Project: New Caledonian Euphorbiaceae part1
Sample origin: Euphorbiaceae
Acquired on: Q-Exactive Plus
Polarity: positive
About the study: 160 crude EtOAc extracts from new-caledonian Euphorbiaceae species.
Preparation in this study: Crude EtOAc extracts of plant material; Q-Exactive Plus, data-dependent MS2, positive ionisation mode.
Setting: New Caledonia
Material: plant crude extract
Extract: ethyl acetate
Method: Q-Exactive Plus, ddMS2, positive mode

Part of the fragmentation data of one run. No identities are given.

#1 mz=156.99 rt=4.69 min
-----
• 74.938:31
• 78.997:5
• 92.948:10
• 97.008:12
• 106.992:30
• 115.964:100
• 125.003:40
• 133.975:20
-----

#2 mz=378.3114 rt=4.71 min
-----
• 60.045:51
• 69.070:54
• 81.070:64
• 84.056:100
• 95.086:17
• 109.101:17
• 110.071:8
• 123.117:5
• 152.118:60
• 165.138:5
• 192.149:59
• 224.176:53
• 242.186:58
• 378.311:33
-----

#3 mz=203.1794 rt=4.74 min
-----
• 69.070:8
• 81.070:22
• 93.070:14
• 95.086:53
• 105.070:23
• 107.086:39
• 109.101:38
• 119.086:18
• 121.101:28
• 133.101:28
• 147.117:57
• 161.132:16
• 175.148:9
• 203.179:100
-----

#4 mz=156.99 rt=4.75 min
-----
• 74.938:30
• 78.998:6
• 92.948:11
• 97.008:13
• 106.992:31
• 110.072:3
• 115.964:100
• 125.003:41
• 133.975:21
-----

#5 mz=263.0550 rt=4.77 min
-----
• 86.060:4
• 174.031:13
• 190.026:5
• 192.042:6
• 205.013:4
• 220.037:12
• 230.021:16
• 233.008:14
• 248.031:100
• 249.035:9
• 263.055:83
-----

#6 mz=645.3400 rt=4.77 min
-----
• 327.156:47
• 341.172:100
• 342.175:11
-----

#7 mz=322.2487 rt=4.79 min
-----
• 60.056:100
• 69.070:64
• 81.070:79
• 93.070:78
• 95.086:45
• 107.086:39
• 109.101:26
• 111.081:24
• 149.133:22
• 168.113:98
• 170.129:41
• 212.176:29
• 285.221:23
• 322.248:61
-----

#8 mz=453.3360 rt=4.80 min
-----
• 81.070:50
• 95.086:62
• 107.086:65
• 109.101:50
• 119.086:64
• 121.101:50
• 133.101:49
• 145.101:47
• 159.117:44
• 175.148:45
• 187.148:53
• 189.164:83
• 201.164:100
• 332.306:53
-----

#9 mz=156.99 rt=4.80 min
-----
• 74.938:29
• 78.997:5
• 92.948:9
• 97.008:11
• 106.992:28
• 115.964:100
• 125.003:37
• 133.975:20
-----

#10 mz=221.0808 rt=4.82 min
-----
• 81.070:1
• 95.086:1
• 105.070:1
• 107.086:1
• 119.086:1
• 121.101:1
• 147.117:1
• 165.055:4
• 174.985:1
• 175.075:1
• 193.086:1
• 203.070:12
• 203.179:1
• 221.081:100
-----

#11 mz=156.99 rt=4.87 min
-----
• 74.938:31
• 78.997:4
• 92.948:10
• 97.008:10
• 106.992:27
• 115.964:100
• 125.003:35
• 133.975:22
-----

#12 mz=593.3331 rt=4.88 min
-----
• 106.039:3
• 161.057:50
• 189.089:3
• 193.084:11
• 203.104:4
• 229.120:100
• 230.123:4
• 261.110:10
• 311.161:12
• 327.194:5
• 329.172:37
• 395.220:4
-----

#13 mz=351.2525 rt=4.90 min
-----
• 79.055:41
• 81.070:62
• 93.070:76
• 95.086:56
• 105.070:50
• 107.086:66
• 119.085:68
• 121.101:60
• 133.101:83
• 135.117:79
• 147.116:90
• 149.132:39
• 161.132:55
• 259.205:100
-----

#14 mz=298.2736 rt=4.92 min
-----
• 55.055:21
• 67.055:51
• 69.070:41
• 79.054:34
• 81.070:59
• 82.065:21
• 83.086:28
• 93.070:25
• 95.086:69
• 107.086:21
• 109.101:30
• 250.252:30
• 262.252:20
• 280.263:100
-----

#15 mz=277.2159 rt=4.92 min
-----
• 67.055:50
• 69.070:36
• 79.055:66
• 81.070:63
• 83.086:29
• 93.070:100
• 95.086:54
• 107.086:86
• 109.101:30
• 121.101:54
• 133.101:30
• 135.117:60
• 149.132:38
• 277.216:70
-----

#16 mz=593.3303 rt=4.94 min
-----
• 161.057:100
• 175.073:12
• 189.087:18
• 193.083:42
• 229.119:77
• 243.135:14
• 245.115:18
• 257.151:11
• 259.129:23
• 261.109:26
• 261.145:14
• 311.161:13
• 329.171:40
• 395.217:10
-----

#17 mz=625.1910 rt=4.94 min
-----
• 123.044:22
• 125.096:19
• 141.054:19
• 151.039:21
• 169.049:72
• 183.065:48
• 193.049:33
• 377.065:100
• 441.124:56
• 469.127:80
• 487.138:54
• 529.147:40
• 547.160:46
• 565.171:36
-----

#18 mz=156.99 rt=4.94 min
-----
• 74.938:30
• 78.997:4
• 92.948:10
• 97.008:10
• 106.992:24
• 115.964:100
• 125.002:33
• 133.974:20
-----

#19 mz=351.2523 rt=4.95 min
-----
• 81.070:59
• 93.070:80
• 95.086:55
• 105.070:50
• 107.086:59
• 119.085:71
• 121.101:64
• 133.101:90
• 135.117:66
• 145.101:40
• 147.117:96
• 159.117:41
• 161.132:72
• 259.205:100
-----

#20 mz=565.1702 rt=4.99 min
-----
• 123.044:4
• 141.054:5
• 151.038:4
• 155.070:3
• 169.049:10
• 183.065:9
• 381.096:21
• 459.142:10
• 473.120:6
• 487.138:100
• 488.141:18
• 505.148:9
• 515.133:10
• 565.170:5
-----

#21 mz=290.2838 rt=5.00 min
-----
• 67.055:3
• 69.070:19
• 79.055:3
• 81.070:100
• 82.074:4
• 95.086:22
• 137.132:8
-----

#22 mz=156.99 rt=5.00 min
-----
• 74.938:28
• 78.997:4
• 92.948:9
• 97.008:9
• 106.992:21
• 115.964:100
• 125.002:30
• 133.975:19
-----

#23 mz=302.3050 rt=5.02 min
-----
• 57.071:3
• 70.065:3
• 81.070:2
• 88.076:9
• 102.092:3
• 106.086:9
• 107.086:2
• 109.101:3
• 119.086:2
• 133.101:3
• 147.116:2
• 159.117:2
• 284.294:10
• 302.305:100
-----

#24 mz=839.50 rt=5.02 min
-----
• 309.191:3
• 472.290:3
• 518.294:41
• 519.297:6
• 573.339:10
• 601.331:9
• 627.384:6
• 632.374:19
• 633.377:4
• 645.395:10
• 712.436:9
• 811.503:23
• 812.509:6
• 839.499:100
-----

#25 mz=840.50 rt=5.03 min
-----
• 518.294:62
• 519.297:23
• 573.336:13
• 601.333:15
• 602.335:8
• 627.383:7
• 632.372:26
• 633.376:13
• 645.395:13
• 646.399:7
• 712.436:13
• 811.504:27
• 812.508:26
• 840.501:100
-----

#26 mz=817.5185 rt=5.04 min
-----
• 64.023:3
• 100.112:100
• 101.116:3
• 128.107:4
• 156.102:3
• 256.165:12
• 308.197:11
• 336.191:7
• 407.265:13
• 435.258:4
-----

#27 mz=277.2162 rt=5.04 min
-----
• 67.055:47
• 69.070:27
• 79.055:50
• 81.070:70
• 93.070:100
• 95.086:50
• 107.086:58
• 109.101:36
• 119.086:25
• 121.101:54
• 133.101:31
• 135.117:54
• 149.133:32
• 277.216:57
-----

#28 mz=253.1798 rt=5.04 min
-----
• 69.070:21
• 81.070:42
• 83.050:21
• 95.086:31
• 105.070:27
• 107.086:12
• 111.117:77
• 121.101:19
• 129.055:16
• 157.086:12
• 161.132:100
• 179.143:13
• 189.164:13
• 235.169:14
-----

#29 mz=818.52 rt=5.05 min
-----
• 84.081:3
• 100.112:100
• 101.116:7
• 128.107:4
• 129.066:3
• 256.165:11
• 308.196:11
• 336.191:6
• 407.266:10
• 408.269:3
• 435.256:3
-----

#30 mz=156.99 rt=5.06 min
-----
• 74.938:29
• 78.997:4
• 92.948:10
• 97.008:8
• 106.992:23
• 115.964:100
• 125.002:29
• 133.974:20
-----

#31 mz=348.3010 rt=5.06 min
-----
• 57.034:14
• 60.056:28
• 67.055:12
• 69.070:72
• 72.056:80
• 81.070:100
• 93.070:28
• 95.086:28
• 107.086:23
• 125.095:20
• 135.117:18
• 194.165:82
• 212.176:42
• 348.300:16
-----

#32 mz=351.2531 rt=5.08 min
-----
• 69.070:42
• 81.070:76
• 93.070:77
• 95.086:63
• 105.070:46
• 107.086:57
• 119.086:57
• 121.101:53
• 133.101:70
• 135.117:59
• 147.117:77
• 149.133:38
• 161.132:59
• 259.206:100
-----

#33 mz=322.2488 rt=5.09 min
-----
• 60.056:19
• 69.070:59
• 72.056:71
• 81.070:95
• 93.070:100
• 95.086:25
• 108.081:18
• 111.081:22
• 126.091:21
• 168.113:32
• 186.124:76
• 194.165:26
• 212.176:70
• 322.248:68
-----

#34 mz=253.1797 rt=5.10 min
-----
• 64.020:13
• 69.070:19
• 81.070:42
• 83.050:26
• 95.086:35
• 105.070:33
• 111.117:63
• 121.101:19
• 129.055:22
• 135.117:12
• 159.117:12
• 161.132:100
• 179.143:17
• 189.164:13
-----

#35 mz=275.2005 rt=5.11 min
-----
• 81.070:44
• 91.055:33
• 93.070:37
• 95.086:33
• 105.070:46
• 107.086:34
• 119.086:44
• 121.101:24
• 131.086:31
• 133.101:60
• 145.101:28
• 147.117:58
• 159.117:27
• 275.200:100
-----

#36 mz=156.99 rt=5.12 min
-----
• 74.938:28
• 78.998:4
• 92.948:10
• 97.008:8
• 106.992:22
• 115.964:100
• 125.003:28
• 133.975:20
-----

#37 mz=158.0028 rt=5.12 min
-----
• 55.935:25
• 74.938:32
• 76.933:18
• 78.998:15
• 97.008:28
• 106.992:79
• 115.964:85
• 117.960:57
• 125.003:100
• 128.951:31
• 133.975:17
• 135.945:14
• 135.970:11
• 146.961:10
-----

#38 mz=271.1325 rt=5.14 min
-----
• 183.116:3
• 193.101:6
• 195.080:3
• 209.096:3
• 210.103:3
• 211.076:6
• 211.111:21
• 229.121:3
• 235.111:47
• 236.115:6
• 253.122:23
• 255.101:6
• 256.107:3
• 271.132:100
-----

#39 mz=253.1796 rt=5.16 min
-----
• 64.018:13
• 69.070:22
• 81.070:45
• 83.049:23
• 95.086:34
• 105.070:28
• 111.117:75
• 121.101:21
• 129.055:18
• 135.117:15
• 157.087:13
• 161.132:100
• 179.143:15
• 189.164:12
-----

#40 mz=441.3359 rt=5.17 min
-----
• 63.981:15
• 69.071:14
• 81.070:68
• 83.086:14
• 95.086:96
• 107.086:15
• 109.101:41
• 121.101:19
• 123.117:46
• 135.116:14
• 137.132:100
• 145.101:14
• 199.148:13
• 215.143:19
-----

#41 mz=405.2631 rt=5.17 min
-----
• 69.070:21
• 81.070:100
• 93.070:41
• 95.086:38
• 107.086:30
• 109.102:23
• 119.086:29
• 121.101:61
• 131.086:27
• 133.101:27
• 145.101:36
• 161.132:23
• 173.133:29
• 187.148:37
-----

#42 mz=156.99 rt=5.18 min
-----
• 74.938:30
• 78.998:3
• 92.948:10
• 97.008:7
• 106.992:18
• 115.964:100
• 125.003:24
• 133.975:21
-----

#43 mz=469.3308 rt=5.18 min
-----
• 81.070:44
• 95.086:94
• 107.086:100
• 109.102:73
• 119.086:51
• 121.101:91
• 133.101:51
• 135.117:48
• 147.117:43
• 175.148:44
• 177.164:37
• 189.164:60
• 203.179:41
• 245.153:62
-----

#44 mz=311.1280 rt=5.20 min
-----
• 98.095:7
• 278.093:17
• 281.081:48
• 282.084:6
• 296.104:100
• 297.107:11
• 311.128:94
-----

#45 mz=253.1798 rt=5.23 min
-----
• 69.070:15
• 81.070:41
• 83.050:24
• 95.086:30
• 105.070:29
• 111.117:49
• 121.101:13
• 123.117:10
• 129.055:19
• 137.132:10
• 161.132:100
• 179.143:14
• 189.164:10
• 235.169:11
-----

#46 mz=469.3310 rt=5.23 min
-----
• 81.070:52
• 95.086:100
• 107.086:80
• 109.101:74
• 119.086:74
• 121.101:84
• 133.101:63
• 147.116:60
• 161.133:58
• 173.133:55
• 175.147:51
• 187.148:87
• 205.159:59
• 245.154:51
-----

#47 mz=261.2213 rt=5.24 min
-----
• 67.055:49
• 79.055:50
• 81.070:63
• 93.070:100
• 95.086:63
• 107.086:87
• 109.101:34
• 121.101:81
• 133.101:30
• 135.117:78
• 149.132:57
• 163.148:41
• 243.210:47
• 261.221:66
-----

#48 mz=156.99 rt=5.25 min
-----
• 74.938:30
• 78.998:3
• 92.948:10
• 97.008:6
• 106.992:18
• 115.964:100
• 125.003:22
• 133.975:21
-----

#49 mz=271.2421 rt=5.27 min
-----
• 81.070:40
• 95.086:65
• 107.086:41
• 109.101:58
• 119.086:36
• 121.101:35
• 123.117:41
• 147.117:43
• 149.132:41
• 161.132:41
• 175.148:42
• 201.164:38
• 215.179:42
• 271.242:100
-----

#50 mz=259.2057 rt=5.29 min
-----
• 105.070:34
• 117.070:38
• 119.086:30
• 131.086:38
• 133.101:53
• 143.085:24
• 145.101:39
• 147.117:25
• 159.117:100
• 171.117:34
• 173.132:72
• 185.132:45
• 199.148:27
• 259.205:34
-----

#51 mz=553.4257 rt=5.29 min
-----
• 67.055:72
• 69.070:57
• 81.070:94
• 93.070:66
• 95.086:100
• 107.086:61
• 109.101:73
• 119.086:64
• 133.101:61
• 145.101:80
• 157.101:57
• 159.117:76
• 171.117:65
• 185.132:63
-----

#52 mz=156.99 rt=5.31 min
-----
• 74.938:29
• 78.998:3
• 92.949:10
• 97.008:7
• 106.992:16
• 115.964:100
• 125.003:21
• 133.975:20
-----

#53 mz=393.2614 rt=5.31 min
-----
• 93.070:4
• 98.097:100
• 115.037:13
• 182.154:20
• 311.117:61
• 393.261:35
-----

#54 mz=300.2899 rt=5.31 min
-----
• 57.071:17
• 58.066:38
• 69.070:3
• 71.086:12
• 81.070:2
• 85.102:5
• 95.086:4
• 104.071:64
• 107.086:2
• 145.101:3
• 259.205:3
• 277.110:3
• 282.279:3
• 300.289:100
-----

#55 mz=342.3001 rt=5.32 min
-----
• 60.045:100
• 67.055:9
• 69.070:9
• 81.070:13
• 83.086:6
• 88.076:66
• 93.070:6
• 95.086:14
• 97.102:5
• 107.086:6
• 109.101:6
• 240.232:6
• 280.263:18
• 298.273:7
-----

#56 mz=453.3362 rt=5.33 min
-----
• 81.070:53
• 95.086:78
• 107.086:80
• 109.102:56
• 119.086:79
• 121.101:68
• 133.101:55
• 145.101:58
• 147.117:44
• 159.117:63
• 161.132:50
• 187.148:63
• 189.164:97
• 201.164:100
-----

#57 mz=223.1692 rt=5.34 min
-----
• 67.055:65
• 69.070:48
• 79.055:40
• 81.070:96
• 93.070:60
• 95.086:100
• 107.086:57
• 109.101:41
• 121.101:96
• 135.117:45
• 137.133:36
• 155.975:54
• 177.164:53
• 177.956:34
-----

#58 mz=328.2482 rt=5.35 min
-----
• 60.045:9
• 67.055:5
• 69.071:8
• 74.061:100
• 75.027:3
• 81.070:12
• 89.060:3
• 93.037:4
• 93.070:4
• 95.086:9
• 97.101:4
• 105.070:3
• 109.102:9
• 121.101:4
-----

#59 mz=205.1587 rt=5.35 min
-----
• 67.055:25
• 79.055:23
• 81.070:34
• 93.070:26
• 95.050:20
• 95.086:28
• 107.049:19
• 107.086:25
• 117.070:18
• 121.101:38
• 131.086:31
• 145.101:28
• 187.148:38
• 205.159:100
-----

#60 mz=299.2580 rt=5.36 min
-----
• 55.055:32
• 57.071:89
• 67.055:43
• 69.070:71
• 71.086:87
• 81.070:100
• 83.086:60
• 85.102:28
• 95.086:79
• 97.102:43
• 107.086:30
• 109.101:50
• 123.117:35
• 141.127:30
-----

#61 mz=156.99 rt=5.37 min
-----
• 74.938:30
• 92.949:11
• 97.008:6
• 106.992:15
• 115.964:100
• 125.003:20
• 133.975:21
-----

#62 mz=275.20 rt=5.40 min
-----
• 67.055:22
• 81.071:30
• 91.055:51
• 93.070:22
• 95.086:23
• 105.070:73
• 107.086:17
• 119.086:42
• 131.086:26
• 133.101:100
• 145.101:31
• 147.117:50
• 159.117:18
• 275.201:81
-----

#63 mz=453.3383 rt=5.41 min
-----
• 95.086:63
• 107.086:61
• 109.102:43
• 119.086:62
• 121.102:53
• 133.102:53
• 135.117:34
• 145.101:47
• 159.117:55
• 173.133:33
• 175.149:35
• 187.148:51
• 189.164:74
• 201.164:100
-----

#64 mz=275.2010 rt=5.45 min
-----
• 67.055:29
• 81.071:38
• 91.055:50
• 93.071:27
• 95.086:25
• 105.070:77
• 107.086:26
• 119.086:81
• 131.086:27
• 133.102:93
• 145.102:29
• 147.117:82
• 159.117:31
• 275.201:100
-----

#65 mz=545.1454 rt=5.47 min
-----
• 427.082:27
• 428.088:11
• 429.100:24
• 441.099:15
• 444.084:12
• 445.092:31
• 456.085:18
• 459.108:100
• 460.113:24
• 470.100:25
• 471.109:46
• 487.103:65
• 502.125:10
• 545.144:13
-----

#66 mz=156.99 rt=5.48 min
-----
• 74.938:28
• 92.948:9
• 97.008:5
• 106.992:14
• 115.964:100
• 125.003:18
• 133.975:20
-----

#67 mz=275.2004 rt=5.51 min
-----
• 67.055:30
• 69.070:27
• 81.070:41
• 91.054:52
• 93.070:40
• 95.086:29
• 105.070:71
• 107.086:30
• 119.086:82
• 133.101:100
• 145.101:39
• 147.117:77
• 159.117:30
• 275.200:95
-----

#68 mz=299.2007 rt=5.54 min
-----
• 83.086:14
• 147.081:13
• 173.096:54
• 185.096:14
• 187.112:47
• 199.112:36
• 201.128:20
• 211.112:53
• 213.127:100
• 215.143:13
• 225.127:24
• 239.143:14
• 281.189:27
• 299.199:12
-----

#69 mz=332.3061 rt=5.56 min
-----
• 60.056:100
• 69.070:31
• 72.056:9
• 81.070:51
• 95.086:12
• 137.132:5
• 196.181:23
• 332.306:8
-----

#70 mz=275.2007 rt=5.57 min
-----
• 55.055:33
• 67.055:48
• 79.055:47
• 81.070:37
• 91.055:40
• 93.070:41
• 105.070:72
• 107.086:58
• 109.101:39
• 119.086:65
• 133.101:80
• 147.117:62
• 149.096:100
• 275.201:80
-----

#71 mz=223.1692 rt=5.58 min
-----
• 55.055:34
• 67.055:63
• 69.070:48
• 79.055:45
• 81.070:100
• 93.070:65
• 95.086:93
• 107.086:56
• 109.101:38
• 121.101:81
• 135.117:31
• 155.975:52
• 177.164:39
• 177.956:34
-----

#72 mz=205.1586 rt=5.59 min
-----
• 67.055:28
• 79.055:22
• 81.071:38
• 93.070:24
• 95.086:29
• 107.050:25
• 107.086:36
• 113.964:25
• 121.102:43
• 131.086:32
• 145.101:29
• 149.096:20
• 187.149:39
• 205.159:100
-----

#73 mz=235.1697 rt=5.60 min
-----
• 57.071:32
• 81.071:5
• 93.070:4
• 95.086:8
• 107.086:5
• 119.086:4
• 133.101:7
• 147.117:5
• 161.133:5
• 179.107:38
• 180.111:4
• 189.164:23
• 217.159:6
• 235.170:100
-----

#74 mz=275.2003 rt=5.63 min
-----
• 67.055:43
• 79.055:42
• 81.070:40
• 91.055:45
• 93.070:39
• 95.086:37
• 105.070:91
• 107.086:50
• 119.086:78
• 131.085:31
• 133.101:99
• 147.117:69
• 149.096:45
• 275.200:100
-----

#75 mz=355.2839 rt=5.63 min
-----
• 67.055:62
• 69.070:44
• 81.070:90
• 83.086:50
• 95.086:100
• 97.101:35
• 107.086:31
• 109.101:70
• 121.101:48
• 123.117:38
• 133.101:30
• 135.117:32
• 149.132:33
• 308.900:31
-----

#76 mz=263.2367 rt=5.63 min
-----
• 57.070:19
• 67.055:54
• 69.070:20
• 81.070:100
• 93.070:26
• 95.086:95
• 107.086:19
• 109.101:54
• 121.101:22
• 123.117:22
• 133.101:22
• 161.132:19
• 245.226:24
• 263.237:22
-----

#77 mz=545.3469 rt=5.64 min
-----
• 161.057:7
• 177.088:28
• 193.083:7
• 203.103:13
• 229.119:100
• 245.114:7
• 245.150:54
• 261.146:32
• 329.171:8
• 345.202:8
• 381.238:32
• 395.256:7
• 413.266:8
• 459.108:9
-----

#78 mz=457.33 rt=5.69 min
-----
• 81.070:49
• 95.086:100
• 107.086:60
• 109.102:79
• 119.086:37
• 121.101:77
• 133.101:59
• 135.117:45
• 147.117:49
• 149.132:38
• 161.133:40
• 173.133:34
• 177.164:54
• 187.148:37
-----

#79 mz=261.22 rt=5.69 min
-----
• 67.055:38
• 79.055:52
• 81.070:76
• 93.070:100
• 95.086:67
• 107.086:78
• 109.101:39
• 121.101:70
• 131.086:44
• 135.117:65
• 145.101:43
• 149.133:40
• 243.211:90
• 261.221:70
-----

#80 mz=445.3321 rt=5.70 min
-----
• 81.070:35
• 95.086:54
• 107.086:92
• 109.102:100
• 119.086:39
• 121.102:73
• 133.101:28
• 135.117:27
• 147.118:38
• 149.133:53
• 153.091:53
• 173.133:27
• 175.148:74
• 189.164:48
-----

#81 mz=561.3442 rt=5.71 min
-----
• 177.089:6
• 189.088:4
• 217.121:6
• 229.120:100
• 230.123:9
• 257.152:6
• 259.131:4
• 261.146:6
• 329.173:12
• 379.224:8
• 395.256:9
• 397.235:17
-----

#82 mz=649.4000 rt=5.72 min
-----
• 174.990:30
• 185.011:27
• 189.006:77
• 203.022:31
• 209.011:17
• 211.025:18
• 215.021:27
• 223.027:19
• 225.042:21
• 233.084:17
• 237.042:25
• 251.057:22
• 334.156:19
• 335.152:100
-----

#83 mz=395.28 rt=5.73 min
-----
• 81.070:4
• 95.086:4
• 98.097:100
• 99.100:5
• 182.154:15
• 311.117:52
• 312.120:6
• 395.278:12
-----

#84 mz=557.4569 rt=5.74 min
-----
• 67.055:72
• 69.070:58
• 81.070:100
• 93.070:53
• 95.086:96
• 105.070:70
• 107.086:46
• 109.101:56
• 119.086:70
• 131.086:37
• 133.101:44
• 145.101:38
• 175.148:40
• 557.456:52
-----

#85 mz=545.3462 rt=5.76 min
-----
• 64.093:34
• 64.097:15
• 161.057:20
• 177.088:72
• 193.084:17
• 229.120:100
• 245.151:20
• 261.146:33
• 297.182:60
• 313.177:19
• 313.213:26
• 397.235:19
• 413.264:20
• 481.293:16
-----

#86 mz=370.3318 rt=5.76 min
-----
• 60.045:100
• 67.055:9
• 69.070:9
• 72.081:5
• 74.061:5
• 81.070:13
• 83.086:6
• 95.086:14
• 107.085:5
• 109.101:7
• 116.107:43
• 121.101:6
• 280.263:15
• 298.275:8
-----

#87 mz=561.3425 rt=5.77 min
-----
• 161.057:15
• 177.089:9
• 189.088:5
• 193.083:17
• 203.104:17
• 217.119:10
• 229.120:100
• 243.135:11
• 245.115:14
• 257.151:5
• 261.147:24
• 329.173:19
• 379.225:13
• 397.234:38
-----

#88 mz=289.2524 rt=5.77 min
-----
• 81.070:21
• 95.086:40
• 107.086:10
• 109.101:16
• 135.117:12
• 137.132:11
• 139.112:60
• 149.132:11
• 151.148:16
• 153.127:100
• 161.132:10
• 175.148:10
• 271.242:42
• 289.252:41
-----

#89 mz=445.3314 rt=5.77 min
-----
• 95.086:83
• 107.086:57
• 109.101:56
• 119.086:45
• 121.101:85
• 133.101:43
• 135.117:58
• 147.117:50
• 159.117:41
• 161.132:81
• 175.148:43
• 203.143:53
• 205.159:100
• 409.311:52
-----

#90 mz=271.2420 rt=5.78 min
-----
• 81.070:41
• 95.086:41
• 105.070:69
• 107.086:29
• 109.102:34
• 119.086:42
• 137.133:41
• 149.133:28
• 161.132:35
• 175.148:28
• 189.164:28
• 201.164:37
• 215.179:34
• 271.242:100
-----

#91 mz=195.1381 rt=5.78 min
-----
• 67.055:55
• 79.055:34
• 81.034:41
• 81.070:100
• 83.050:25
• 91.055:23
• 93.070:70
• 95.086:49
• 107.086:28
• 133.101:32
• 135.117:55
• 149.133:25
• 159.117:28
• 195.138:25
-----
